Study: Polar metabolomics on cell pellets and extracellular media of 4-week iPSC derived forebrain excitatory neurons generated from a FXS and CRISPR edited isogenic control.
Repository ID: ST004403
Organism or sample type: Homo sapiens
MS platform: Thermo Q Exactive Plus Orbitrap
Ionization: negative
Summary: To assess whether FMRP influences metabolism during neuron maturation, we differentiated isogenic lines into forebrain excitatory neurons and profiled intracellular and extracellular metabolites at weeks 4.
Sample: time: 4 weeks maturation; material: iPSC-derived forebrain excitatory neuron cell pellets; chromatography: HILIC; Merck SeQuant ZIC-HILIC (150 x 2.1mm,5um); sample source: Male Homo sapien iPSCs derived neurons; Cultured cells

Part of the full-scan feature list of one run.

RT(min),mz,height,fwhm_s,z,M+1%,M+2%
15.26,245.079,1.0e5,10,-,-,-
15.26,233.068,1.0e5,12,-,-,-
15.26,285.111,1.0e5,16,-,-,-
15.26,163.069,9.9e4,14,-,-,-
15.26,225.078,9.6e4,7,-,-,-
15.31,185.118,1.1e5,110,-,-,-
15.34,158.126,1.1e5,110,-,-,-
15.41,143.035,1.3e5,6,-,-,-
15.41,107.037,1.2e5,6,-,-,-
15.41,237.871,9.9e4,61,-,-,-
15.58,119.035,1.1e5,6,-,-,-
15.63,117.020,4.1e5,9,-,-,-
15.63,156.942,1.1e5,126,-,-,-
15.65,115.014,2.3e5,12,-,-,-
15.65,256.084,1.3e5,7,-,-,-
15.65,134.054,1.3e5,22,-,-,-
15.65,121.003,1.2e5,23,-,-,-
15.65,171.030,1.0e5,10,-,-,-
15.65,148.014,1.0e5,10,-,-,-
15.65,139.061,9.9e4,17,-,-,-
15.65,192.088,9.6e4,7,-,-,-
15.75,127.014,1.2e5,26,-,-,-
15.75,250.948,9.6e4,104,-,-,-
15.77,116.024,7.8e5,22,-,-,-
15.77,123.019,6.6e5,23,-,-,-
15.77,150.030,6.3e5,25,-,-,-
15.77,178.061,5.8e5,23,-,-,-
15.77,120.019,5.7e5,35,-,-,-
15.77,228.089,5.0e5,5,1,13,2
15.77,188.057,4.9e5,23,-,-,-
15.77,117.020,4.9e5,9,-,-,-
15.77,108.038,4.8e5,22,-,-,-
15.77,147.030,4.4e5,23,-,-,-
15.77,151.050,4.4e5,43,-,-,-
15.77,205.073,4.3e5,23,-,-,-
15.77,199.062,4.2e5,16,-,-,-
15.77,135.019,4.1e5,23,-,-,-
15.77,149.035,4.0e5,22,-,-,-
15.77,203.093,3.8e5,25,-,-,-
15.77,172.051,3.8e5,13,-,-,-
15.77,225.089,3.6e5,4,-,-,-
15.77,203.057,3.6e5,33,-,-,-
15.77,119.060,3.5e5,23,-,-,-
15.77,177.041,3.4e5,43,-,-,-
15.77,142.040,3.2e5,23,-,-,-
15.77,162.030,3.2e5,22,-,-,-
15.77,160.062,3.2e5,23,-,-,-
15.77,212.094,3.1e5,36,-,-,-
15.77,135.067,3.1e5,13,-,-,-
15.77,190.062,3.1e5,16,-,-,-
15.77,218.068,3.1e5,20,-,-,-
15.77,185.046,3.1e5,23,-,-,-
15.77,226.073,3.1e5,7,1,4,-
15.77,176.057,3.1e5,25,-,-,-
15.77,151.061,3.0e5,22,-,-,-
15.77,241.084,3.0e5,4,1,5,29
15.77,169.051,3.0e5,25,-,-,-
15.77,155.035,3.0e5,16,-,-,-
15.77,217.073,3.0e5,23,-,-,-
15.77,255.100,2.8e5,4,-,-,-
15.77,180.077,2.8e5,33,-,-,-
15.77,123.030,2.7e5,6,-,-,-
15.77,143.035,2.7e5,20,-,-,-
15.77,232.084,2.7e5,10,-,-,-
15.77,240.089,2.6e5,4,1,5,6
15.77,230.105,2.6e5,8,1,4,-
15.77,170.046,2.6e5,23,-,-,-
15.77,243.100,2.5e5,7,1,5,-
15.77,147.055,2.5e5,42,-,-,-
15.77,199.073,2.4e5,25,-,-,-
15.77,118.004,2.4e5,22,-,-,-
15.77,97.003,2.4e5,20,-,-,-
15.77,230.068,2.3e5,7,-,-,-
15.77,144.019,2.3e5,16,-,-,-
15.77,94.040,2.3e5,22,-,-,-
15.77,244.084,2.2e5,6,-,-,-
15.77,229.084,2.2e5,13,1,4,-
15.77,234.099,2.2e5,3,-,-,-
15.77,148.062,2.2e5,16,-,-,-
15.77,167.057,2.2e5,13,-,-,-
15.77,242.105,2.1e5,4,-,-,-
15.77,212.057,2.1e5,41,-,-,-
15.77,258.100,2.1e5,3,-,-,-
15.77,220.084,2.1e5,5,-,-,-
15.77,95.060,2.0e5,23,-,-,-
15.77,146.046,2.0e5,6,-,-,-
15.77,155.045,2.0e5,26,-,-,-
15.77,117.045,2.0e5,42,-,-,-
15.77,239.105,1.9e5,4,-,-,-
15.77,253.084,1.8e5,5,1,6,-
15.77,76.987,1.8e5,12,-,-,-
15.77,119.035,1.8e5,14,-,-,-
15.77,237.089,1.8e5,10,-,-,-
15.77,180.041,1.7e5,13,-,-,-
15.77,229.073,1.7e5,3,-,-,-
15.77,227.068,1.7e5,4,-,-,-
15.77,271.095,1.7e5,4,-,-,-
15.77,246.100,1.7e5,22,1,4,-
15.77,135.038,1.7e5,19,-,-,-
15.77,188.046,1.7e5,19,-,-,-
